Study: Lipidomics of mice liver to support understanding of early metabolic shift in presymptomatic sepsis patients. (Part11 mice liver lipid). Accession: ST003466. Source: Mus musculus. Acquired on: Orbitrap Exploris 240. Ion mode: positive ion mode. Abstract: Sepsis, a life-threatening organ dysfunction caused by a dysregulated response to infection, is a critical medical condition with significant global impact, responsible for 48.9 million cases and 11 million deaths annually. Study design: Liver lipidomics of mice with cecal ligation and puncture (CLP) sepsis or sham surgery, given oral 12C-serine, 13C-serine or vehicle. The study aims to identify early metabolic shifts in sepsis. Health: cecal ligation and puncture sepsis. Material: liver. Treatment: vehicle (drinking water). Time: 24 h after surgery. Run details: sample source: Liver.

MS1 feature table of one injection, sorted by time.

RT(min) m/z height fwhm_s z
3.15 376.342 4.0e5 3 -
3.15 875.521 3.1e5 5 1
3.15 269.247 3.1e5 5 1
3.15 768.651 2.7e5 5 -
3.15 790.556 2.6e5 5 -
3.15 465.249 2.3e5 5 -
3.15 1167.785 2.1e5 3 1
3.15 616.463 1.8e5 12 -
3.15 607.458 1.8e5 5 1
3.15 869.562 1.8e5 4 1
3.15 847.516 1.7e5 5 -
3.15 663.541 1.7e5 3 -
3.15 503.328 1.6e5 4 -
3.16 780.518 2.5e5 5 -
3.16 203.086 2.3e5 5 -
3.17 527.220 2.8e5 7 -
3.17 501.227 2.6e5 7 -
3.17 1006.719 2.1e5 7 -
3.17 645.433 1.8e5 5 -
3.17 814.559 1.7e5 5 1
3.17 533.382 1.6e5 5 1
3.18 770.668 9.4e5 7 1
3.18 798.699 7.9e5 7 1
3.18 784.684 2.9e5 6 1
3.18 783.661 2.3e5 7 -
3.18 769.673 2.1e5 3 -
3.18 424.342 1.9e5 3 -
3.18 350.254 1.8e5 24 -
3.18 797.702 1.7e5 6 -
3.18 336.326 1.6e5 4 -
3.19 614.143 1.7e6 4 1
3.19 480.406 2.6e5 3 -
3.20 593.158 4.0e5 5 -
3.20 772.464 2.0e5 4 1
3.20 716.401 1.7e5 4 -
3.22 550.236 7.6e5 4 1
3.22 429.089 6.4e5 3 1
3.22 449.115 3.0e5 3 -
3.22 505.178 2.9e5 4 1
3.22 345.279 2.5e5 3 -
